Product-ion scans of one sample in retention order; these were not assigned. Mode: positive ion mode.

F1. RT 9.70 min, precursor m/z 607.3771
| ProductMz | Relative intensity [%] |
| :-: | :-: |
| 142.9123 | 39 |
| 144.9097 | 4 |
| 160.9257 | 2 |
| 284.9969 | 1 |
| 604.4212 | 2 |
| 605.4077 | 2 |
| 607.3768 | 100 |

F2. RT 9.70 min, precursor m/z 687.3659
| ProductMz | Relative intensity [%] |
| :-: | :-: |
| 125.9084 | 4 |
| 142.9124 | 100 |
| 144.9088 | 5 |
| 160.9248 | 6 |
| 164.8957 | 8 |
| 607.3718 | 5 |
| 619.3763 | 54 |
| 620.3788 | 16 |
| 621.3906 | 20 |
| 622.3953 | 5 |
| 651.3219 | 16 |
| 652.3287 | 6 |
| 653.3324 | 9 |
| 685.4344 | 10 |

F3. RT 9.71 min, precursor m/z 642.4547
| ProductMz | Relative intensity [%] |
| :-: | :-: |
| 82.9099 | 5 |
| 142.9129 | 26 |
| 499.4236 | 31 |
| 500.4311 | 21 |
| 501.4428 | 3 |
| 521.4317 | 5 |
| 638.3912 | 6 |
| 639.3238 | 16 |
| 639.3915 | 100 |
| 640.3261 | 16 |
| 640.3951 | 39 |

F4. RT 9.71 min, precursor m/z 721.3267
| ProductMz | Relative intensity [%] |
| :-: | :-: |
| 142.9127 | 100 |
| 162.8838 | 32 |
| 619.3858 | 11 |
| 637.3915 | 26 |
| 639.3832 | 9 |
| 651.3189 | 14 |
| 653.3362 | 66 |
| 654.3417 | 28 |
| 655.3452 | 29 |
| 656.3616 | 15 |
| 657.3502 | 15 |
| 685.2853 | 13 |
| 687.3081 | 16 |
| 689.3078 | 10 |

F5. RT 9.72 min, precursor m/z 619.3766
| ProductMz | Relative intensity [%] |
| :-: | :-: |
| 142.9128 | 100 |
| 144.9104 | 4 |
| 160.9263 | 3 |
| 477.9873 | 4 |
| 540.0052 | 12 |
| 558.0140 | 4 |
| 619.3783 | 12 |

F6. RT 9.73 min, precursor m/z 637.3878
| ProductMz | Relative intensity [%] |
| :-: | :-: |
| 125.9109 | 1 |
| 142.9125 | 1 |
| 557.4346 | 1 |
| 634.1464 | 1 |
| 635.1546 | 1 |
| 635.3721 | 1 |
| 637.3876 | 100 |

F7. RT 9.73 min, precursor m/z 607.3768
| ProductMz | Relative intensity [%] |
| :-: | :-: |
| 142.9129 | 40 |
| 144.9093 | 3 |
| 160.9197 | 2 |
| 604.4158 | 1 |
| 605.3762 | 2 |
| 605.4174 | 3 |
| 607.3763 | 100 |

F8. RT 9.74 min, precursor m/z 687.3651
| ProductMz | Relative intensity [%] |
| :-: | :-: |
| 142.9129 | 100 |
| 144.9084 | 5 |
| 160.9266 | 5 |
| 164.8986 | 5 |
| 619.3771 | 37 |
| 620.3781 | 12 |
| 621.3924 | 61 |
| 622.3950 | 19 |
| 623.3899 | 5 |
| 624.4027 | 5 |
| 651.3231 | 7 |
| 653.3341 | 11 |
| 655.3372 | 5 |
| 685.4191 | 8 |

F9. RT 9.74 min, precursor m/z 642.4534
| ProductMz | Relative intensity [%] |
| :-: | :-: |
| 142.9126 | 19 |
| 355.0582 | 4 |
| 499.4214 | 8 |
| 500.4255 | 5 |
| 519.4464 | 4 |
| 638.3871 | 6 |
| 639.3289 | 13 |
| 639.3947 | 100 |
| 640.3275 | 8 |
| 640.3928 | 40 |

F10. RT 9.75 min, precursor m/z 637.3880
| ProductMz | Relative intensity [%] |
| :-: | :-: |
| 142.9123 | 1 |
| 379.1783 | 1 |
| 557.4327 | 2 |
| 635.1478 | 1 |
| 635.3720 | 1 |
| 637.3874 | 100 |

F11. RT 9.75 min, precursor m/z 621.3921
| ProductMz | Relative intensity [%] |
| :-: | :-: |
| 142.9125 | 77 |
| 144.9112 | 3 |
| 160.9251 | 3 |
| 331.9455 | 2 |
| 393.9616 | 2 |
| 413.9727 | 3 |
| 455.9856 | 3 |
| 475.9901 | 3 |
| 477.9854 | 7 |
| 540.0029 | 23 |
| 541.0109 | 2 |
| 558.0134 | 8 |
| 619.3766 | 8 |
| 621.3928 | 100 |

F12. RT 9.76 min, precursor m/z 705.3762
| ProductMz | Relative intensity [%] |
| :-: | :-: |
| 142.9125 | 6 |
| 355.0607 | 3 |
| 621.3895 | 15 |
| 622.3954 | 7 |
| 637.3885 | 100 |
| 638.3900 | 49 |
| 639.3911 | 14 |
| 640.4009 | 3 |

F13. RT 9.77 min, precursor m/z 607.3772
| ProductMz | Relative intensity [%] |
| :-: | :-: |
| 142.9133 | 62 |
| 144.9061 | 4 |
| 158.9387 | 4 |
| 237.0578 | 4 |
| 282.2626 | 5 |
| 539.3514 | 4 |
| 604.4105 | 6 |
| 605.3589 | 5 |
| 605.4184 | 9 |
| 607.3773 | 100 |

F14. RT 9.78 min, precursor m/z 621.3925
| ProductMz | Relative intensity [%] |
| :-: | :-: |
| 142.9127 | 49 |
| 144.9107 | 3 |
| 160.9252 | 2 |
| 331.9421 | 2 |
| 393.9643 | 3 |
| 413.9738 | 2 |
| 415.9647 | 2 |
| 455.9807 | 2 |
| 475.9908 | 3 |
| 477.9831 | 4 |
| 540.0042 | 11 |
| 558.0121 | 4 |
| 619.3765 | 4 |
| 621.3924 | 100 |

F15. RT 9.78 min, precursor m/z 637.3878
| ProductMz | Relative intensity [%] |
| :-: | :-: |
| 142.9102 | 1 |
| 379.1833 | 1 |
| 557.4288 | 1 |
| 558.4294 | 1 |
| 635.1517 | 1 |
| 637.3879 | 100 |

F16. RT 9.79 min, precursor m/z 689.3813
| ProductMz | Relative intensity [%] |
| :-: | :-: |
| 142.9128 | 33 |
| 619.3765 | 6 |
| 621.3922 | 100 |
| 622.3965 | 42 |
| 623.3953 | 12 |
| 651.3231 | 6 |
| 651.4001 | 3 |
| 653.3386 | 14 |
| 654.3393 | 6 |
| 655.3511 | 8 |

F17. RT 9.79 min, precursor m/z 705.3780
| ProductMz | Relative intensity [%] |
| :-: | :-: |
| 142.9113 | 13 |
| 355.0554 | 4 |
| 583.4771 | 5 |
| 621.3924 | 40 |
| 622.3995 | 12 |
| 623.3943 | 3 |
| 637.3879 | 100 |
| 638.3912 | 39 |
| 639.3953 | 17 |
| 640.3970 | 4 |
| 664.4111 | 4 |
| 667.3448 | 6 |

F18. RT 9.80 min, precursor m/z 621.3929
| ProductMz | Relative intensity [%] |
| :-: | :-: |
| 142.9128 | 52 |
| 144.9094 | 2 |
| 160.9251 | 2 |
| 393.9592 | 2 |
| 455.9805 | 2 |
| 475.9903 | 2 |
| 477.9861 | 4 |
| 540.0029 | 9 |
| 558.0143 | 3 |
| 619.3734 | 3 |
| 621.3919 | 100 |

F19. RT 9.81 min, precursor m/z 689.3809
| ProductMz | Relative intensity [%] |
| :-: | :-: |
| 142.9125 | 22 |
| 621.3926 | 100 |
| 622.3954 | 37 |
| 623.3927 | 8 |
| 651.3220 | 5 |
| 653.3362 | 9 |
| 654.3403 | 4 |
| 655.3536 | 6 |

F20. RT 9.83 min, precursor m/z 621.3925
| ProductMz | Relative intensity [%] |
| :-: | :-: |
| 142.9125 | 47 |
| 144.9093 | 2 |
| 160.9249 | 2 |
| 393.9610 | 2 |
| 475.9910 | 2 |
| 477.9844 | 3 |
| 540.0031 | 6 |
| 558.0140 | 2 |
| 619.3770 | 2 |
| 621.3922 | 100 |

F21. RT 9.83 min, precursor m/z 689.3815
| ProductMz | Relative intensity [%] |
| :-: | :-: |
| 142.9124 | 22 |
| 621.3922 | 100 |
| 622.3965 | 40 |
| 623.3947 | 10 |
| 651.3224 | 4 |
| 653.3358 | 9 |
| 654.3430 | 4 |
| 655.3405 | 7 |

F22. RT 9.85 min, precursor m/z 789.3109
| ProductMz | Relative intensity [%] |
| :-: | :-: |
| 142.9125 | 19 |
| 619.3751 | 6 |
| 621.3934 | 100 |
| 622.3958 | 43 |
| 623.3927 | 12 |
| 625.3917 | 3 |
| 653.3391 | 9 |
| 654.3395 | 4 |
| 655.3493 | 12 |
| 656.3466 | 5 |
| 657.3611 | 4 |
| 786.5588 | 3 |

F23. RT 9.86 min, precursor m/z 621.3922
| ProductMz | Relative intensity [%] |
| :-: | :-: |
| 142.9127 | 42 |
| 144.9094 | 2 |
| 160.9250 | 2 |
| 393.9598 | 2 |
| 455.9788 | 1 |
| 477.9872 | 2 |
| 540.0040 | 6 |
| 558.0150 | 1 |
| 621.3918 | 100 |

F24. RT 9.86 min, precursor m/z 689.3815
| ProductMz | Relative intensity [%] |
| :-: | :-: |
| 142.9128 | 21 |
| 621.3928 | 100 |
| 622.3966 | 37 |
| 623.3941 | 8 |
| 625.3910 | 5 |
| 651.3198 | 3 |
| 653.3351 | 8 |
| 655.3469 | 5 |

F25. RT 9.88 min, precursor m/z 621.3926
| ProductMz | Relative intensity [%] |
| :-: | :-: |
| 142.9126 | 46 |
| 144.9094 | 2 |
| 160.9250 | 2 |
| 475.9864 | 2 |
| 477.9843 | 2 |
| 540.0037 | 6 |
| 558.0181 | 2 |
| 621.3925 | 100 |

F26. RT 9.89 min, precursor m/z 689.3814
| ProductMz | Relative intensity [%] |
| :-: | :-: |
| 142.9123 | 22 |
| 621.3929 | 100 |
| 622.3959 | 37 |
| 623.3946 | 10 |
| 624.3947 | 3 |
| 625.3891 | 5 |
| 651.3191 | 4 |
| 653.3404 | 6 |
| 654.3413 | 3 |
| 655.3453 | 3 |

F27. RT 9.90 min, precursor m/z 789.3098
| ProductMz | Relative intensity [%] |
| :-: | :-: |
| 142.9125 | 14 |
| 621.3921 | 100 |
| 622.3970 | 50 |
| 623.3953 | 12 |
| 625.3898 | 6 |
| 651.4044 | 3 |
| 653.3345 | 5 |
| 655.3509 | 10 |
| 656.3574 | 4 |
| 687.3028 | 4 |

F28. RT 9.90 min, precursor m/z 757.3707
| ProductMz | Relative intensity [%] |
| :-: | :-: |
| 142.9130 | 12 |
| 621.3929 | 100 |
| 622.3953 | 39 |
| 623.3951 | 17 |
| 624.3921 | 3 |
| 625.3879 | 8 |
| 651.3226 | 7 |
| 653.3273 | 4 |
| 655.3426 | 5 |
| 656.3453 | 3 |

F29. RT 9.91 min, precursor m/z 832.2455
| ProductMz | Relative intensity [%] |
| :-: | :-: |
| 167.0312 | 16 |
| 221.0659 | 14 |
| 225.0264 | 15 |
| 239.0788 | 38 |
| 281.0378 | 20 |
| 284.9998 | 12 |
| 299.0495 | 41 |
| 355.0607 | 100 |
| 356.0617 | 32 |
| 357.0588 | 19 |
| 359.0187 | 20 |
| 415.0310 | 17 |
| 429.0833 | 18 |
| 621.3962 | 13 |

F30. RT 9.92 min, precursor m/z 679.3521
| ProductMz | Relative intensity [%] |
| :-: | :-: |
| 142.9131 | 16 |
| 621.3931 | 100 |
| 622.3971 | 41 |
| 623.3940 | 10 |
| 625.3856 | 4 |

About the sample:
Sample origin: Cyanobacteria
Acquired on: maXis
Sample: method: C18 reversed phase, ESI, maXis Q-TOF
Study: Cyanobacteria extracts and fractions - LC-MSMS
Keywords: Cyanobacteria
